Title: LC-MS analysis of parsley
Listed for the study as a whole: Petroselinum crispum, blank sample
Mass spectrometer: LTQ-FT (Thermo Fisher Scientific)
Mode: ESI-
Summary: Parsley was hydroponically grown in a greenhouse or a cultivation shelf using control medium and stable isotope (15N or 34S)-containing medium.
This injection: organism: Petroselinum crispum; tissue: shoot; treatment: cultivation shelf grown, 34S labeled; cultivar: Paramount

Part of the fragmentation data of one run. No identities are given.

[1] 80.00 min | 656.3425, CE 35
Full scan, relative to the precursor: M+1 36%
# M/Z | RA
398.2842 | 0.30
450.4225 | 0.19
464.2393 | 0.17
579.7209 | 0.18
580.3828 | 0.21
582.4532 | 0.18
588.9636 | 0.15
593.2101 | 0.46
610.1185 | 1.00
611.8621 | 0.78
620.5622 | 0.17
626.4604 | 0.25
627.9598 | 0.38
637.9438 | 0.27

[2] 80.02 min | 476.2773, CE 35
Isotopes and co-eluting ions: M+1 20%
# M/Z | RA
279.2738 | 1.00

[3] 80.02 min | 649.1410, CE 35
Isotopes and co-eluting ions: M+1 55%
# M/Z | RA
199.0829 | 0.06
516.7122 | 0.05
567.7386 | 0.05
602.4388 | 0.04
605.2005 | 1.00
630.6980 | 0.09
631.3819 | 0.07

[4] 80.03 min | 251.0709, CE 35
# M/Z | RA
113.0764 | 0.13
142.8941 | 0.18
161.0262 | 0.16
163.1967 | 0.12
168.9141 | 0.11
177.1094 | 0.09
179.1601 | 0.23
191.1327 | 0.10
204.8440 | 0.16
207.2062 | 0.77
208.0505 | 0.14
209.2307 | 0.96
221.1883 | 0.10
233.1116 | 1.00

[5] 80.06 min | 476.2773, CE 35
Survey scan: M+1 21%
# M/Z | RA
279.3069 | 1.00
280.2854 | 0.16

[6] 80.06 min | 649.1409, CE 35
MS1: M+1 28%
# M/Z | RA
318.3889 | 0.04
506.4844 | 0.04
545.3096 | 0.04
588.7340 | 0.05
603.2517 | 0.18
605.3208 | 1.00
631.1906 | 0.14

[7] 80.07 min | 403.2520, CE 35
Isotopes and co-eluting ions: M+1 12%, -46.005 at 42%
# M/Z | RA
339.3389 | 0.21
343.2551 | 0.04
357.2896 | 0.18
385.2135 | 0.09
388.1056 | 1.00
389.0571 | 0.26

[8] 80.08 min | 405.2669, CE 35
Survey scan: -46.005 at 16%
# M/Z | RA
341.3790 | 0.27
359.2462 | 1.00
360.9969 | 0.04

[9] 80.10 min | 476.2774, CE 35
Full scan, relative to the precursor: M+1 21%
# M/Z | RA
279.2682 | 1.00
280.2969 | 0.19

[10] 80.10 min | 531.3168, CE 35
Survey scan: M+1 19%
# M/Z | RA
207.1087 | 1.00
413.4599 | 0.05
457.3831 | 0.21
472.3317 | 0.10
477.3310 | 0.06
485.0502 | 0.33
496.3568 | 0.07
501.0828 | 0.09
509.0402 | 0.08
512.9916 | 0.16
513.7379 | 0.09

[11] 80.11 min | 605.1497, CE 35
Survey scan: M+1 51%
# M/Z | RA
269.0642 | 1.00
443.2629 | 0.07
473.3044 | 0.26
545.1680 | 0.35
563.3576 | 0.65

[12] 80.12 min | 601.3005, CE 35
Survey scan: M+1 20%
# M/Z | RA
275.3285 | 0.23
293.3024 | 1.00
335.3283 | 0.04
419.4376 | 0.04
473.4968 | 0.05
495.2969 | 0.06
505.3134 | 0.04
533.8707 | 0.05
538.3680 | 0.05
555.2696 | 0.15
563.2763 | 0.05
565.2704 | 0.05
570.8543 | 0.05
583.1226 | 0.04

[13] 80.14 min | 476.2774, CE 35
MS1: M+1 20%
# M/Z | RA
279.2773 | 1.00
280.3009 | 0.16

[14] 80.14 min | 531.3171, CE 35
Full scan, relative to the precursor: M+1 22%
# M/Z | RA
207.2120 | 1.00
261.1444 | 0.28
281.2889 | 0.20
311.1500 | 0.23
428.9155 | 0.17
439.3898 | 0.24
457.3120 | 0.47
485.1915 | 0.82
489.3547 | 0.17
495.3249 | 0.29
496.2752 | 0.20
503.5318 | 0.23
511.2316 | 0.25
513.3282 | 0.35

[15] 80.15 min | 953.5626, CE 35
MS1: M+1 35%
# M/Z | RA
476.1364 | 0.20
547.3635 | 0.27
561.2541 | 0.47
633.8988 | 0.14
671.2717 | 0.29
734.2352 | 0.26
809.3052 | 0.23
865.3175 | 0.43
907.3447 | 1.00
909.4111 | 0.18
934.6713 | 0.13
935.2961 | 0.29
937.3892 | 0.14
949.4487 | 0.58

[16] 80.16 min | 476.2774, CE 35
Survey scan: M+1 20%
# M/Z | RA
280.2775 | 1.00

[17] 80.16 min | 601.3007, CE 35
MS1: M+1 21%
# M/Z | RA
171.2041 | 0.06
183.0383 | 0.13
275.3144 | 0.42
293.3549 | 1.00
315.2473 | 0.07
331.1965 | 0.05
393.2808 | 0.10
425.1904 | 0.10
504.8983 | 0.06
527.8156 | 0.06
563.3457 | 0.19
565.3074 | 0.09
567.5234 | 0.05
583.4285 | 0.18

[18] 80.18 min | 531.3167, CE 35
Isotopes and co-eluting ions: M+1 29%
# M/Z | RA
207.0108 | 1.00
257.8731 | 0.11
285.0980 | 0.31
327.0482 | 0.12
457.3401 | 0.47
473.1545 | 0.14
477.4041 | 0.10
479.6868 | 0.31
485.0205 | 0.90
490.4389 | 0.11
494.3433 | 0.43
496.2137 | 0.35
512.9121 | 0.19
513.5535 | 0.17

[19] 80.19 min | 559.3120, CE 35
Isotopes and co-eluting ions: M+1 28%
# M/Z | RA
253.1052 | 0.11
277.3486 | 0.88
513.0901 | 1.00
515.0491 | 0.07
541.0645 | 0.05

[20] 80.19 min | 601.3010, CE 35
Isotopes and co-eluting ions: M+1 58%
# M/Z | RA
293.3222 | 1.00
340.9878 | 0.12
349.2208 | 0.07
427.2289 | 0.10
487.2816 | 0.10
516.8571 | 0.08
533.3332 | 0.08
555.3469 | 0.14
557.0770 | 0.08
563.2092 | 0.22
565.5397 | 0.20
569.4995 | 0.14
583.2556 | 0.08
584.3214 | 0.11

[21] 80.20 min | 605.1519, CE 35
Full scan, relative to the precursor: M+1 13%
# M/Z | RA
269.1539 | 1.00
311.2637 | 0.08
443.1692 | 0.05
473.2921 | 0.29
545.2971 | 0.43
563.3118 | 0.75
587.3339 | 0.04

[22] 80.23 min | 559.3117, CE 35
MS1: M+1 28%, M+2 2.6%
# M/Z | RA
278.1970 | 0.54
464.3569 | 0.05
476.4202 | 0.16
513.5046 | 0.15
514.2906 | 1.00
515.1517 | 0.05

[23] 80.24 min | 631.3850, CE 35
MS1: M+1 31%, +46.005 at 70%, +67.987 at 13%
# M/Z | RA
453.4766 | 0.06
455.4604 | 1.00
509.4609 | 0.39
511.3416 | 0.05
527.6505 | 0.09
547.0875 | 0.05
551.3672 | 0.07
555.6003 | 0.69
571.5436 | 0.07
584.7501 | 0.06
613.5068 | 0.49

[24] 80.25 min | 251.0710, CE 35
# M/Z | RA
146.0109 | 0.04
149.1337 | 0.05
160.8928 | 0.13
179.1012 | 0.07
193.1231 | 0.29
194.1185 | 0.04
195.0166 | 0.08
205.9813 | 0.87
207.0918 | 0.32
208.0161 | 0.18
209.0552 | 0.39
222.0594 | 0.22
223.1520 | 1.00
233.0437 | 0.20

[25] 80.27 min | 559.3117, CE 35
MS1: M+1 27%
# M/Z | RA
253.1823 | 0.11
254.2325 | 0.05
277.3311 | 0.53
476.2495 | 0.05
513.3531 | 0.22
514.1806 | 1.00

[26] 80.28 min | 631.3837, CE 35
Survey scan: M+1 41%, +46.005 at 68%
# M/Z | RA
279.1695 | 0.04
453.4053 | 0.12
455.5187 | 1.00
509.5642 | 0.65
511.5049 | 0.09
527.5181 | 0.06
551.5020 | 0.08
555.4947 | 0.70
563.2968 | 0.07
571.5837 | 0.09
613.5138 | 0.45

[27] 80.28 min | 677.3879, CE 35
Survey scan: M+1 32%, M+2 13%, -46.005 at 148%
# M/Z | RA
310.0644 | 0.42
327.2590 | 1.00
333.3810 | 0.46
411.2371 | 0.39
453.2946 | 0.46
469.0251 | 0.58
511.4614 | 0.53
541.5240 | 0.66
551.5532 | 0.51
608.8834 | 0.43
633.4069 | 0.85
645.5042 | 0.46
653.9536 | 0.51
658.3552 | 0.66

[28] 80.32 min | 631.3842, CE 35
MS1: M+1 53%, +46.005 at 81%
# M/Z | RA
279.3355 | 0.08
453.5087 | 0.11
483.4338 | 0.07
497.6004 | 0.06
509.5430 | 0.89
513.5218 | 0.05
527.5878 | 0.23
533.5751 | 0.08
543.1276 | 0.05
551.4895 | 0.08
555.4703 | 1.00
563.1771 | 0.06
571.5554 | 0.13
613.4484 | 0.71

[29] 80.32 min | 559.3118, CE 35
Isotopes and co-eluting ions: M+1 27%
# M/Z | RA
254.1328 | 0.06
277.2883 | 0.26
278.3086 | 0.32
279.2681 | 0.26
513.3234 | 0.07
514.4299 | 0.18
515.2853 | 1.00
543.2932 | 0.05

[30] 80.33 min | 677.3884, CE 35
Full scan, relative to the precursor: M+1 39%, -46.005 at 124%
# M/Z | RA
299.2478 | 0.15
339.2855 | 0.15
427.1896 | 0.27
475.5097 | 0.21
556.3726 | 0.18
575.2147 | 0.13
585.3187 | 0.38
615.4063 | 0.15
631.0983 | 0.58
631.7618 | 0.34
633.3688 | 0.33
641.0114 | 0.20
645.4307 | 0.30
659.4628 | 1.00

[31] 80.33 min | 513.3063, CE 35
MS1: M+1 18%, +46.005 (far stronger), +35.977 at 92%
# M/Z | RA
162.9814 | 0.05
277.2888 | 1.00
349.0354 | 0.08
467.0521 | 0.05
469.3289 | 0.09

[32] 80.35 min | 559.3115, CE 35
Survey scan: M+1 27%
# M/Z | RA
253.0884 | 0.06
254.1073 | 0.09
277.3141 | 0.38
278.2704 | 0.37
279.2749 | 0.24
477.2903 | 0.04
513.1697 | 0.05
515.0811 | 1.00
543.4317 | 0.07

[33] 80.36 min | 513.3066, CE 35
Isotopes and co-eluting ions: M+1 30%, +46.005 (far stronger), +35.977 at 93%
# M/Z | RA
163.0180 | 0.10
277.3231 | 1.00
349.2383 | 0.07
496.1584 | 0.06

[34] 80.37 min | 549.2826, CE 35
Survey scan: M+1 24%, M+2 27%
# M/Z | RA
307.0840 | 0.10
455.4500 | 0.10
461.2139 | 0.16
471.3754 | 0.12
473.4079 | 0.17
478.0676 | 0.18
503.5399 | 0.43
505.3846 | 1.00
512.2321 | 0.58
513.1213 | 0.18
519.4095 | 0.08
521.4113 | 0.19
531.2921 | 0.12

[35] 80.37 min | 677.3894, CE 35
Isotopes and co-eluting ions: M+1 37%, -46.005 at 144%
# M/Z | RA
231.2670 | 0.44
291.2724 | 0.25
363.2283 | 0.32
508.3228 | 0.29
521.3372 | 0.68
534.3376 | 0.28
592.9492 | 0.48
605.1342 | 0.25
614.1393 | 0.74
630.6355 | 0.55
631.4974 | 0.26
633.6089 | 1.00
645.2788 | 0.35
659.2640 | 0.83

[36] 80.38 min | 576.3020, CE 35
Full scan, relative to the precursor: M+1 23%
# M/Z | RA
192.2244 | 0.13
250.2496 | 0.05
252.1277 | 0.07
318.8519 | 0.15
391.3996 | 0.18
437.4007 | 0.07
502.1574 | 0.13
523.6277 | 0.10
530.1291 | 0.22
532.3832 | 1.00
533.3864 | 0.07
540.3428 | 0.16
547.5612 | 0.10
557.4760 | 0.14

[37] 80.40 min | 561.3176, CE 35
# M/Z | RA
253.0749 | 0.05
254.1444 | 0.05
277.3293 | 0.39
278.3130 | 0.27
279.3378 | 0.27
513.1429 | 0.09
514.2709 | 0.06
515.1519 | 1.00
533.9314 | 0.05

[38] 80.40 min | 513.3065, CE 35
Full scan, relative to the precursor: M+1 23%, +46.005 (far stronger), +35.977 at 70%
# M/Z | RA
163.0520 | 0.05
253.2238 | 0.06
277.2537 | 1.00
349.1971 | 0.18
469.2813 | 0.04
495.1337 | 0.07

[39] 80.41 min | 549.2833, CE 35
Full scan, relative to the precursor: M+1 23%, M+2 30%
# M/Z | RA
207.1892 | 0.32
211.2222 | 0.26
229.2052 | 0.30
269.0121 | 0.29
309.0132 | 0.55
343.2492 | 0.45
409.4019 | 0.27
453.5518 | 0.40
477.4581 | 0.19
480.9171 | 0.58
502.2656 | 0.44
505.2015 | 1.00
513.3525 | 0.38
531.0815 | 0.50

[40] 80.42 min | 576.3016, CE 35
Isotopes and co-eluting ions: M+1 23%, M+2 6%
# M/Z | RA
201.0320 | 0.07
245.0793 | 0.05
328.1404 | 0.06
389.1452 | 0.08
478.0541 | 0.04
520.3554 | 0.07
530.3782 | 0.22
531.1180 | 0.05
532.2879 | 1.00
533.0132 | 0.04
557.3263 | 0.05
558.5789 | 0.04

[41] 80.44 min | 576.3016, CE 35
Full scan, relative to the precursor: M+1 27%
# M/Z | RA
202.9707 | 0.09
337.3889 | 0.09
403.4877 | 0.09
437.0760 | 0.06
457.9786 | 0.20
486.2648 | 0.11
502.2092 | 0.13
530.1520 | 0.33
531.4311 | 0.12
532.2232 | 1.00
534.3547 | 0.10
540.2059 | 0.07
558.2181 | 0.11
559.5091 | 0.26

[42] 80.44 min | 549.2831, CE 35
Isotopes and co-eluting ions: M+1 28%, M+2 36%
# M/Z | RA
311.0478 | 0.34
336.0086 | 0.49
339.0578 | 0.86
363.3420 | 0.75
373.4141 | 0.35
404.1384 | 0.40
409.1578 | 0.38
461.3178 | 0.34
503.3457 | 0.75
505.4830 | 0.44
513.5414 | 0.29
530.9143 | 0.81
531.5186 | 1.00
532.2544 | 0.34

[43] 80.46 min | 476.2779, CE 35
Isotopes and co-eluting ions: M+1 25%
# M/Z | RA
279.2375 | 1.00

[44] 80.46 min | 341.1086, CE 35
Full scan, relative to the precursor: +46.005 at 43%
# M/Z | RA
112.9956 | 0.18
118.9887 | 0.05
142.9441 | 0.11
161.1005 | 0.09
179.0306 | 1.00
257.0665 | 0.05
294.9510 | 0.13
296.9284 | 0.21
323.3099 | 0.57
325.3740 | 0.10

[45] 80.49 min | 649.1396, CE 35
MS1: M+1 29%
# M/Z | RA
602.5930 | 0.10
603.2375 | 0.06
605.2604 | 1.00
612.7381 | 0.05
618.5702 | 0.04
630.9412 | 0.06

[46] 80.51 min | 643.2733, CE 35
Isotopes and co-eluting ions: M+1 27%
# M/Z | RA
462.4326 | 0.29
512.1425 | 0.28
513.9993 | 0.34
528.5097 | 0.28
545.3016 | 0.80
547.4070 | 0.44
556.1304 | 0.30
571.7184 | 0.32
597.1468 | 0.87
598.5351 | 0.28
599.4330 | 0.39
601.3586 | 1.00
610.1813 | 0.37
624.6159 | 0.28

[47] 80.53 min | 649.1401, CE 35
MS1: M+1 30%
# M/Z | RA
603.1634 | 0.10
605.2852 | 1.00
613.4186 | 0.08
630.3960 | 0.05
631.4451 | 0.08

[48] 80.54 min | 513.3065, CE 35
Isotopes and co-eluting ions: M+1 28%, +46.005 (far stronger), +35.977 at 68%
# M/Z | RA
247.1091 | 0.12
259.0637 | 0.06
277.2857 | 0.21
278.2921 | 1.00
350.0439 | 0.26
394.1125 | 0.06
396.8790 | 0.12
444.3246 | 0.13
452.3553 | 0.30
468.0858 | 0.26
470.2753 | 0.37
478.1956 | 0.15
496.2733 | 0.52
509.3602 | 0.09

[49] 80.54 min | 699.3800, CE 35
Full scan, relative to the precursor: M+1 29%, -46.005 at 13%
# M/Z | RA
631.4579 | 0.11
653.2579 | 1.00
653.8639 | 0.08
655.5952 | 0.06

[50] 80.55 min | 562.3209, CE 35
# M/Z | RA
269.1628 | 1.00
278.2864 | 0.19
431.2145 | 0.16
443.1798 | 0.06
502.2310 | 0.15
514.6144 | 0.07
515.7027 | 0.18
516.3398 | 0.30
544.4921 | 0.04

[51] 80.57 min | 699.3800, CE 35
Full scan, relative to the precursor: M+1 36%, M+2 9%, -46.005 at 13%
# M/Z | RA
631.6389 | 0.06
653.1974 | 1.00

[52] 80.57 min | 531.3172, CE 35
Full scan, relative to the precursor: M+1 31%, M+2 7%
# M/Z | RA
207.0924 | 0.47
243.8562 | 0.05
281.0472 | 0.08
295.2833 | 0.17
331.0930 | 0.05
371.2536 | 0.05
437.1743 | 0.06
438.5163 | 0.08
457.3636 | 0.05
459.3603 | 0.04
485.1795 | 1.00
496.0786 | 0.05

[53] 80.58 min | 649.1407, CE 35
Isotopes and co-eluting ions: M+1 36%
# M/Z | RA
342.2251 | 0.05
351.2192 | 0.07
367.0471 | 0.04
431.3842 | 0.06
460.4138 | 0.05
479.7830 | 0.08
563.2986 | 0.07
585.3631 | 0.05
602.8937 | 0.15
603.6766 | 0.11
605.2686 | 1.00
631.8391 | 0.05

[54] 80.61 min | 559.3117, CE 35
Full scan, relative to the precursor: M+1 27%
# M/Z | RA
253.1911 | 0.09
277.2843 | 1.00
513.2127 | 1.00

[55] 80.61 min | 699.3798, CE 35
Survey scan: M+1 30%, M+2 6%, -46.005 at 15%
# M/Z | RA
397.2831 | 0.04
653.3085 | 1.00

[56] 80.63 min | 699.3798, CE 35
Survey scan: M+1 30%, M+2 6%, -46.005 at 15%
# M/Z | RA
397.1572 | 0.05
398.2668 | 0.08
571.4714 | 0.04
653.2961 | 0.11
654.2748 | 1.00
684.0275 | 0.06

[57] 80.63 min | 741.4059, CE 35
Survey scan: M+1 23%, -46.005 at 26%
# M/Z | RA
397.3346 | 0.22
431.1800 | 0.15
443.3206 | 0.16
505.4652 | 0.39
543.0912 | 0.22
596.5179 | 0.35
657.4906 | 0.28
677.5654 | 0.22
683.3245 | 0.23
694.8319 | 0.95
695.4540 | 0.27
697.4099 | 1.00
711.6299 | 0.23
723.1512 | 0.78

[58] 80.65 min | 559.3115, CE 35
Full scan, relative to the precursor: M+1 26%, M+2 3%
# M/Z | RA
253.1843 | 0.11
277.2649 | 0.90
513.1284 | 1.00

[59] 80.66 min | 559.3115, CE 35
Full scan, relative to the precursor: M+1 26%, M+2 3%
# M/Z | RA
253.1651 | 0.15
254.1925 | 0.04
277.2653 | 0.86
278.2275 | 0.79
513.3020 | 0.76
514.2840 | 1.00

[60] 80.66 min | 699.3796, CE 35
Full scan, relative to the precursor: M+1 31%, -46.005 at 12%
# M/Z | RA
653.5144 | 0.35
654.4010 | 1.00

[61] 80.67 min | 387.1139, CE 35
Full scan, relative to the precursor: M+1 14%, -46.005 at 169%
# M/Z | RA
341.2375 | 1.00
369.2117 | 0.05
371.3683 | 0.05

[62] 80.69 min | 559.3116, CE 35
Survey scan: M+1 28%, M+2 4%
# M/Z | RA
253.1341 | 0.09
277.2755 | 0.99
513.1277 | 1.00

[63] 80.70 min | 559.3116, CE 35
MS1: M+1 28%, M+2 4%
# M/Z | RA
253.1239 | 0.11
254.2923 | 0.04
277.2667 | 0.59
278.2793 | 0.55
513.2471 | 0.27
514.2100 | 1.00

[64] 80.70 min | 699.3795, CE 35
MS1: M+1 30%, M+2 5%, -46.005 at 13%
# M/Z | RA
653.2215 | 0.99
654.3760 | 1.00
668.0329 | 0.06

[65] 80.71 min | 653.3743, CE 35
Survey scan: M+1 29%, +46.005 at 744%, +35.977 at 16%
# M/Z | RA
235.0827 | 0.04
287.0061 | 0.04
305.0926 | 0.08
397.2722 | 1.00
415.1625 | 0.43

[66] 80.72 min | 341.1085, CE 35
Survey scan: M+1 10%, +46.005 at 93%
# M/Z | RA
100.9076 | 0.08
112.9902 | 0.16
118.9597 | 0.08
143.0555 | 0.17
160.9560 | 0.23
178.9231 | 1.00
279.1264 | 0.06
294.8349 | 0.14
296.2376 | 0.07
297.0094 | 0.27
321.2817 | 0.06
322.3547 | 0.13
323.2269 | 0.76
325.2762 | 0.15

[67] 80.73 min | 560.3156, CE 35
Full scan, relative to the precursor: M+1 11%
# M/Z | RA
253.2828 | 0.11
277.3254 | 0.31
278.2955 | 0.64
513.4183 | 0.16
514.2317 | 1.00

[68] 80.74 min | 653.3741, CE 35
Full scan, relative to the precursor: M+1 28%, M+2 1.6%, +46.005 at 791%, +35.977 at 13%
# M/Z | RA
234.9932 | 0.06
287.0581 | 0.04
305.2411 | 0.06
397.1882 | 1.00
415.1638 | 0.43

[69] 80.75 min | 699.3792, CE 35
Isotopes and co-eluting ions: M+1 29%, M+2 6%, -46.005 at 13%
# M/Z | RA
397.2059 | 0.05
652.7640 | 0.07
653.5545 | 0.07
654.4318 | 0.40
655.2496 | 1.00
683.6533 | 0.07

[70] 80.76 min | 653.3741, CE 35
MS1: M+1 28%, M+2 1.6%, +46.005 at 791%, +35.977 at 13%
# M/Z | RA
397.2155 | 1.00
398.2650 | 0.54
415.2786 | 0.23
416.3134 | 0.30
608.3521 | 0.28
626.0223 | 0.05
631.8340 | 0.08

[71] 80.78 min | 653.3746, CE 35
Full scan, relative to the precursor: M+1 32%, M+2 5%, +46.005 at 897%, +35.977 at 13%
# M/Z | RA
235.1057 | 0.09
287.2789 | 0.06
305.1915 | 0.11
397.1743 | 1.00
415.2444 | 0.29

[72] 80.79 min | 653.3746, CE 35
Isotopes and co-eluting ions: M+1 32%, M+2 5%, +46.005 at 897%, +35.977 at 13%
# M/Z | RA
235.0525 | 0.09
287.1844 | 0.11
305.2288 | 0.05
306.1172 | 0.07
326.1750 | 0.04
397.1874 | 1.00
398.2322 | 0.71
415.2644 | 0.27
416.2892 | 0.38
574.6075 | 0.04
608.4100 | 0.19

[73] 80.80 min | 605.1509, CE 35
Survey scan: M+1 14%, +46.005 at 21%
# M/Z | RA
269.1889 | 1.00
311.1652 | 0.08
443.2409 | 0.05
473.3149 | 0.39
545.2427 | 0.38
561.5223 | 0.04
563.3491 | 0.72
587.2914 | 0.07

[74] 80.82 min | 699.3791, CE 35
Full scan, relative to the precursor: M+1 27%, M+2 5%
# M/Z | RA
523.4342 | 0.05
627.0364 | 0.05
632.2331 | 0.06
653.3959 | 0.08
654.2416 | 0.57
655.2769 | 1.00
683.6127 | 0.05

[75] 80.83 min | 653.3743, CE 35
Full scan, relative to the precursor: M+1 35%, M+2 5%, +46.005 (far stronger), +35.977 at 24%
# M/Z | RA
235.0781 | 0.09
236.1091 | 0.04
287.0349 | 0.04
306.3074 | 0.10
361.2001 | 0.06
397.1984 | 0.97
398.2248 | 1.00
415.2468 | 0.43
416.2881 | 0.42
538.4943 | 0.05
569.9297 | 0.06
608.2241 | 0.06
635.9666 | 0.05

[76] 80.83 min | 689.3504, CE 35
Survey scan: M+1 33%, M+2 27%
# M/Z | RA
255.2399 | 0.04
305.0418 | 0.06
379.1090 | 0.07
397.2601 | 1.00
415.2943 | 0.23
425.3492 | 0.07
432.8652 | 0.05
588.9349 | 0.05
605.0185 | 0.11
642.9431 | 0.05
653.3251 | 0.37
671.6085 | 0.05
681.0184 | 0.05

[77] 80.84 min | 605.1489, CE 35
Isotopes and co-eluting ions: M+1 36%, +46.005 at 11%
# M/Z | RA
269.0691 | 1.00
443.2458 | 0.05
473.3080 | 0.27
545.3509 | 0.41
563.2865 | 0.52

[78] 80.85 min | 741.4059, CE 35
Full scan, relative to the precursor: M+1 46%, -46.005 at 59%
# M/Z | RA
333.0580 | 0.32
369.3560 | 0.19
504.1967 | 0.17
523.3742 | 0.29
547.3164 | 0.93
571.0453 | 0.18
653.3138 | 0.89
653.9280 | 0.44
658.0012 | 0.41
679.1777 | 0.70
695.8057 | 0.19
711.8005 | 0.28
713.6721 | 0.19
723.2540 | 1.00

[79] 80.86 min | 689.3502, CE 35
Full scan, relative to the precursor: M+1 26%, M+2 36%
# M/Z | RA
397.1699 | 1.00
415.2961 | 0.31
488.2497 | 0.04
495.2993 | 0.04
605.5134 | 0.05
613.2045 | 0.05
615.7802 | 0.06
642.8109 | 0.13
645.5395 | 0.06
653.3428 | 0.65
670.6968 | 0.07

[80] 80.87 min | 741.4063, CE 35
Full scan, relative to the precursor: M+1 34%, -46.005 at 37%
# M/Z | RA
319.2865 | 0.43
387.2477 | 0.30
505.4211 | 0.46
526.3593 | 0.81
547.2074 | 1.00
577.2199 | 0.49
587.0598 | 0.45
639.3714 | 0.31
653.5667 | 0.85
695.1442 | 0.73
697.5172 | 0.26
704.8860 | 0.34
709.0500 | 0.79
723.6457 | 0.41

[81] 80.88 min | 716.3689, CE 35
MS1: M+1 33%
# M/Z | RA
309.2957 | 0.18
387.3134 | 0.10
434.4731 | 0.07
449.4898 | 0.07
459.2098 | 0.06
465.3797 | 0.08
551.7634 | 0.07
569.2328 | 0.09
621.3931 | 0.13
628.5138 | 0.09
632.2264 | 0.14
670.4294 | 1.00
681.1189 | 0.11
698.6076 | 0.07

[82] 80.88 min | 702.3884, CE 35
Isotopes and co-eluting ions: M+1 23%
# M/Z | RA
253.0807 | 0.08
421.0977 | 0.08
464.3627 | 0.11
484.5809 | 0.04
503.2885 | 0.08
590.4298 | 0.07
640.4740 | 0.05
653.4893 | 0.05
656.0121 | 1.00
656.7324 | 0.11
666.8098 | 0.05
683.6475 | 0.14
684.8629 | 0.10

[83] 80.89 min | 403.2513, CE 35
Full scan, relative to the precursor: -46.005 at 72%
# M/Z | RA
163.1016 | 0.06
275.2357 | 0.06
311.2050 | 0.05
339.2773 | 1.00
357.2852 | 0.99
358.9277 | 0.07
383.1853 | 0.04
385.3136 | 0.45
387.2611 | 0.19

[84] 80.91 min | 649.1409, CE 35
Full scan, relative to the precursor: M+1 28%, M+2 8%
# M/Z | RA
544.2051 | 0.04
587.4661 | 0.04
602.1351 | 0.04
605.2985 | 1.00
627.9865 | 0.07
630.5552 | 0.12
631.2413 | 0.14

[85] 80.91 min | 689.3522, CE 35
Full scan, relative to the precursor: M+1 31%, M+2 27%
# M/Z | RA
234.9461 | 0.04
305.2229 | 0.07
397.2507 | 1.00
415.4109 | 0.48
589.5649 | 0.06
629.1467 | 0.05
642.8751 | 0.20
645.4194 | 0.14
653.2766 | 0.63
653.9478 | 0.06
657.2413 | 0.06

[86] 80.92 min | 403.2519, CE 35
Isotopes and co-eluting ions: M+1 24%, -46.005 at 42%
# M/Z | RA
339.2982 | 1.00
341.1451 | 0.04
357.2180 | 0.91
359.2581 | 0.06
371.1831 | 0.05
384.8161 | 0.25
385.4285 | 0.22
387.3235 | 0.19
388.3297 | 0.08

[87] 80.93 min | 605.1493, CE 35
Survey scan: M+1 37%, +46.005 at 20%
# M/Z | RA
269.0388 | 1.00
311.1531 | 0.11
431.3698 | 0.06
473.2214 | 0.41
545.2744 | 0.29
563.3305 | 0.61

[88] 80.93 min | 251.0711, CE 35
# M/Z | RA
123.0334 | 0.10
136.8865 | 0.07
160.9697 | 0.17
177.0032 | 0.07
183.1628 | 0.08
187.1345 | 0.18
195.1544 | 0.16
207.2157 | 0.30
208.0296 | 0.21
208.9594 | 0.23
222.1700 | 0.09
223.1581 | 0.35
232.0849 | 0.08
233.2807 | 1.00

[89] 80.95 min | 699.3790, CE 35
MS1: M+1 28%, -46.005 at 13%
# M/Z | RA
397.2487 | 0.08
653.3649 | 1.00

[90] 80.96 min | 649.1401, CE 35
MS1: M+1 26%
# M/Z | RA
502.5437 | 0.04
563.2018 | 0.04
565.5471 | 0.05
605.3356 | 1.00
613.4866 | 0.05
630.8030 | 0.14

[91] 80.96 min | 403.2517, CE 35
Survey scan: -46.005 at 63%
# M/Z | RA
297.2447 | 0.05
333.1617 | 0.06
339.3430 | 0.90
357.1331 | 1.00
366.9988 | 0.05
385.4179 | 0.35
387.7785 | 0.06
